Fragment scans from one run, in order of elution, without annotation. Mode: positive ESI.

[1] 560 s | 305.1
Large (> 50 %):
305.2
Medium (10–50 %):
305.2 / 303.1
Small (≤ 10 %):
305.3 / 305.0 / 302.2 / 251.6 / 238.9 / 237.0 / 234.0 / 147.1 / 91.0

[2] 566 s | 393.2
Large (> 50 %):
393.2
Medium (10–50 %):
227.0
Small (≤ 10 %):
393.3 / 393.1 / 391.3 / 391.3 / 391.2 / 377.6 / 371.2 / 327.9 / 313.2 / 288.9 / 286.0 / 268.8 / 213.0 / 195.1 / 145.1 / 113.0

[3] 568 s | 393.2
Large (> 50 %):
393.2
Small (≤ 10 %):
393.4 / 393.3 / 391.3 / 391.2 / 391.1 / 370.1 / 359.3 / 350.2 / 327.8 / 321.0 / 240.0 / 233.2 / 228.3 / 226.9 / 213.0 / 171.9 / 167.0 / 150.6

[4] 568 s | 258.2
Large (> 50 %):
258.3 / 258.1 / 256.3
Medium (10–50 %):
258.2 / 256.3 / 250.9 / 221.2 / 217.0 / 216.1 / 179.1 / 145.0 / 136.1

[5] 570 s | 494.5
Large (> 50 %):
494.6
Medium (10–50 %):
227.0
Small (≤ 10 %):
494.4 / 492.6 / 492.5 / 492.1 / 491.3 / 491.1 / 477.5 / 453.8 / 439.0 / 429.2 / 429.2 / 417.3 / 408.8 / 359.0 / 351.1 / 292.9 / 288.9 / 265.1 / 211.0 / 159.0

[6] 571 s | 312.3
Large (> 50 %):
312.3
Medium (10–50 %):
161.1
Small (≤ 10 %):
312.3 / 257.1 / 242.3 / 184.9

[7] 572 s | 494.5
Large (> 50 %):
494.6
Medium (10–50 %):
492.5 / 362.9 / 227.0
Small (≤ 10 %):
494.2 / 492.8 / 492.3 / 491.3 / 467.6 / 453.8 / 424.9 / 270.3 / 245.1 / 243.3 / 224.6 / 221.9 / 211.8 / 184.9 / 159.0 / 149.1 / 135.1 / 130.0

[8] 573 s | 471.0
Large (> 50 %):
471.1
Medium (10–50 %):
469.3 / 172.1
Small (≤ 10 %):
471.3 / 471.2 / 470.9 / 468.7 / 419.3 / 392.1 / 362.9 / 334.0 / 288.0 / 287.0 / 268.0 / 266.0 / 252.9 / 227.0 / 201.0 / 160.9 / 156.1 / 128.1 / 116.1

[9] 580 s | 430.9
Large (> 50 %):
227.0
Medium (10–50 %):
429.3 / 429.2 / 159.0
Small (≤ 10 %):
431.2 / 429.2 / 427.2 / 415.3 / 397.2 / 394.2 / 375.3 / 362.9 / 343.3 / 309.3 / 309.2 / 293.2 / 266.0 / 224.9 / 219.1 / 153.0 / 149.0 / 50.0

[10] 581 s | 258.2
Large (> 50 %):
258.3 / 258.2 / 258.1 / 256.3 / 251.9 / 250.5 / 239.1 / 187.1 / 185.0 / 153.3 / 84.7

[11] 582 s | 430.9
Large (> 50 %):
227.0
Medium (10–50 %):
429.3 / 294.9 / 159.0
Small (≤ 10 %):
431.2 / 429.1 / 415.3 / 398.2 / 397.3 / 367.1 / 363.9 / 312.3 / 311.3 / 293.0 / 257.1 / 256.0 / 252.9 / 250.7 / 239.2 / 207.1 / 149.0 / 91.0

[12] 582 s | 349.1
Large (> 50 %):
349.2
Medium (10–50 %):
203.2
Small (≤ 10 %):
349.3 / 349.3 / 347.2 / 347.1 / 334.1 / 215.1

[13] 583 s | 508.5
Large (> 50 %):
508.6
Medium (10–50 %):
508.3 / 306.9
Small (≤ 10 %):
508.8 / 508.3 / 506.4 / 505.3 / 500.6 / 489.8 / 459.2 / 451.8 / 441.3 / 439.1 / 434.9 / 413.2 / 380.3 / 330.9 / 319.3 / 227.0 / 198.0 / 184.1 / 133.1

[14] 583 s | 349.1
Large (> 50 %):
349.2
Medium (10–50 %):
349.3 / 347.2 / 282.9 / 221.1
Small (≤ 10 %):
347.2 / 347.1 / 346.2 / 346.1 / 303.2 / 159.0 / 131.0 / 104.6

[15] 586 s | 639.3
Large (> 50 %):
639.4
Medium (10–50 %):
455.7 / 266.0 / 159.0
Small (≤ 10 %):
639.3 / 637.1 / 636.4 / 605.8 / 569.3 / 565.8 / 541.4 / 491.2 / 392.2 / 363.9 / 340.4 / 303.1 / 302.0 / 301.0 / 283.3 / 254.9 / 227.1 / 184.1

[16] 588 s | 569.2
Large (> 50 %):
569.3
Medium (10–50 %):
533.4 / 227.0 / 188.0
Small (≤ 10 %):
566.3 / 553.4 / 532.4 / 502.9 / 502.2 / 483.2 / 431.9 / 430.9 / 416.2 / 393.2 / 314.2 / 293.2 / 285.3 / 266.0 / 233.0 / 209.1 / 171.1 / 113.1

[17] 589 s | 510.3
Large (> 50 %):
510.3 / 508.6
Medium (10–50 %):
510.6 / 508.3 / 507.3
Small (≤ 10 %):
507.8 / 506.6 / 505.2 / 499.9 / 489.8 / 471.1 / 376.9 / 376.0 / 373.2 / 303.2 / 297.1 / 285.3 / 276.1 / 232.6 / 213.1 / 177.1 / 155.1

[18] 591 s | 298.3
Large (> 50 %):
298.3
Small (≤ 10 %):
298.4 / 298.3 / 298.2 / 298.1 / 296.3 / 296.1 / 283.2 / 277.6 / 265.2 / 256.3 / 240.2 / 233.1 / 215.0 / 213.9 / 213.6 / 207.0 / 184.9 / 163.1 / 127.8 / 113.0 / 103.0

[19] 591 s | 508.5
Large (> 50 %):
508.6
Medium (10–50 %):
508.3 / 463.2 / 232.1
Small (≤ 10 %):
508.8 / 508.5 / 505.3 / 492.6 / 453.8 / 442.9 / 439.2 / 373.2 / 336.3 / 327.2 / 308.9 / 292.2 / 256.3 / 244.3 / 213.1 / 198.1 / 159.0 / 113.0

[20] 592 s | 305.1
Large (> 50 %):
305.2
Medium (10–50 %):
303.1
Small (≤ 10 %):
305.3 / 303.1 / 289.1 / 165.1 / 153.1

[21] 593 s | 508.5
Large (> 50 %):
508.6
Medium (10–50 %):
508.8 / 508.3 / 441.3 / 306.9
Small (≤ 10 %):
506.8 / 506.5 / 485.8 / 463.2 / 443.3 / 442.3 / 438.2 / 437.2 / 414.8 / 393.9 / 292.2 / 284.3 / 271.3 / 267.2 / 227.0 / 156.1 / 133.1

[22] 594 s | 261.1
Large (> 50 %):
261.1
Medium (10–50 %):
259.1
Small (≤ 10 %):
260.9 / 259.3 / 259.2 / 218.6 / 183.0 / 149.2 / 144.4

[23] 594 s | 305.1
Large (> 50 %):
305.2
Medium (10–50 %):
303.1
Small (≤ 10 %):
303.1 / 265.2 / 224.0 / 213.1 / 207.0 / 144.5 / 137.0

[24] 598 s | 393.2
Large (> 50 %):
393.2
Medium (10–50 %):
391.2
Small (≤ 10 %):
393.3 / 393.2 / 391.3 / 391.2 / 390.3 / 375.3 / 367.3 / 362.2 / 352.9 / 349.3 / 332.2 / 328.2 / 325.1 / 311.0 / 308.9 / 255.0 / 199.1 / 125.1 / 71.1

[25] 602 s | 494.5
Large (> 50 %):
494.6
Medium (10–50 %):
492.8 / 492.6 / 362.9 / 227.0
Small (≤ 10 %):
492.2 / 491.3 / 471.8 / 453.3 / 431.3 / 430.9 / 425.3 / 375.8 / 332.3 / 296.1 / 289.9 / 270.3 / 222.9 / 203.2 / 201.1 / 184.9 / 105.1

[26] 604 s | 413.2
Large (> 50 %):
413.3
Medium (10–50 %):
410.5
Small (≤ 10 %):
413.4 / 413.2 / 411.5 / 411.4 / 411.3 / 411.2 / 400.3 / 303.1 / 302.1 / 301.1 / 289.1 / 278.1 / 249.4 / 246.1 / 245.1 / 209.0 / 209.0 / 189.0 / 188.1 / 186.2

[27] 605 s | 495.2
Large (> 50 %):
495.3
Medium (10–50 %):
495.6
Small (≤ 10 %):
492.3 / 492.3 / 484.0 / 466.1 / 464.3 / 425.2 / 414.3 / 413.3 / 363.8 / 303.5 / 290.2 / 270.3 / 242.3 / 236.4 / 226.9 / 193.1 / 159.1 / 159.0 / 121.0 / 66.1

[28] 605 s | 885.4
Large (> 50 %):
495.3
Medium (10–50 %):
885.6 / 497.3 / 496.3 / 413.3
Small (≤ 10 %):
816.5 / 495.6 / 494.6 / 489.7 / 414.3 / 410.5 / 301.1 / 226.9

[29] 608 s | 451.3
Large (> 50 %):
451.4
Medium (10–50 %):
451.2 / 449.2 / 413.3
Small (≤ 10 %):
449.4 / 449.2 / 448.8 / 448.5 / 448.3 / 443.7 / 434.5 / 417.8 / 407.2 / 381.3 / 336.9 / 323.2 / 247.1 / 239.1 / 229.2 / 227.0 / 182.9 / 122.1

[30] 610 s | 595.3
Large (> 50 %):
595.4
Medium (10–50 %):
595.5 / 482.8 / 232.6 / 227.0
Small (≤ 10 %):
588.1 / 577.5 / 545.5 / 514.3 / 492.5 / 402.9 / 389.8 / 388.9 / 365.2 / 340.3 / 332.2 / 331.2 / 320.9 / 252.9 / 200.1 / 184.9 / 173.1

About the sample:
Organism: Cyanobacteria
Instrument: maXis
Preparation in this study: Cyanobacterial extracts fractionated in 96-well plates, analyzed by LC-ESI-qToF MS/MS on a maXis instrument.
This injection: method: LC-ESI-qToF MS/MS, maXis
Title: Cyanobacteria
Repository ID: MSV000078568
